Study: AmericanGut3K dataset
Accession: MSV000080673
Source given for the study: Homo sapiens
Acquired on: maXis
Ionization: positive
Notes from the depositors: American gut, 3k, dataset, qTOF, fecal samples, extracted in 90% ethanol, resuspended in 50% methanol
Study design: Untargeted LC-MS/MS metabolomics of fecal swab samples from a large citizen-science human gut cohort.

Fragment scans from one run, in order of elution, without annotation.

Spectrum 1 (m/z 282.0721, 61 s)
strong (>30%): 238.0855 282.0760
medium (5-30%): 182.0588 210.0508 210.0916 211.0585 239.0901
weak (<5%): 76.9275 85.0990 133.0858 135.1107 156.8947 174.9101 183.0675 194.0556 210.9966 223.0623 253.9010

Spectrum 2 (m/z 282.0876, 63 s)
strong (>30%): 210.0534 210.0929 238.0839
medium (5-30%): 144.9961 167.0721 168.0763 180.0631 182.0591 183.0660 194.0614 195.0005 206.0048 211.0926 230.8567 244.0672 244.8978 259.8875 264.9769

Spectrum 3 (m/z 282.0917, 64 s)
strong (>30%): 182.0594 194.0601 210.0896 238.0852 239.0937
medium (5-30%): 109.1014 146.9966 167.0736 177.0144 179.0051 181.0820 183.0582 192.8714 210.0531 211.0621 214.8727 217.0352 267.9341

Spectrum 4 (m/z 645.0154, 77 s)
strong (>30%): 361.8915 456.9624 538.8508 583.5247 645.0148
medium (5-30%): 233.1296 266.9263 269.9656 388.8102 592.9172 601.6731 621.9957

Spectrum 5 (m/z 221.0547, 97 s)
strong (>30%): 81.0681 109.0969 119.0507 135.0416 135.1148 186.0913 192.1022 212.9587
medium (5-30%): 168.0519 203.1789 205.1898

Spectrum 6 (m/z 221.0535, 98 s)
strong (>30%): 118.0689 135.0416 138.0113 162.9840 186.0911

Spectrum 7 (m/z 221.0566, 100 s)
strong (>30%): 221.0577
medium (5-30%): 108.0632 135.0426 145.0174 149.1245 169.0654 170.9608 185.0803 186.0921 187.0886 196.9159
weak (<5%): 185.9560 199.9941 201.8877 214.9803

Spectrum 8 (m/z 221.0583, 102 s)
strong (>30%): 186.0868 221.0560
medium (5-30%): 109.1040 150.9234 185.0818 187.0891

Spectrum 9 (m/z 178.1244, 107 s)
strong (>30%): 178.1230
medium (5-30%): 119.0458
weak (<5%): 100.9886 135.9702 136.9312 140.9591 159.9640

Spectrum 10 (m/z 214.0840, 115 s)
strong (>30%): 214.0849
medium (5-30%): 102.9661 125.9868 140.9142 158.9247 184.9099 186.0510 187.0589 198.0610 200.0293
weak (<5%): 84.9568

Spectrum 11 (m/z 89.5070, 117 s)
strong (>30%): 87.0024
medium (5-30%): 78.4990 84.5011 86.5118

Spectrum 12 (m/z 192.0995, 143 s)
strong (>30%): 192.1015
medium (5-30%): 150.0903
weak (<5%): 99.9863 132.1003 133.0642 139.9784 149.0835 151.9449 154.9605 164.9484
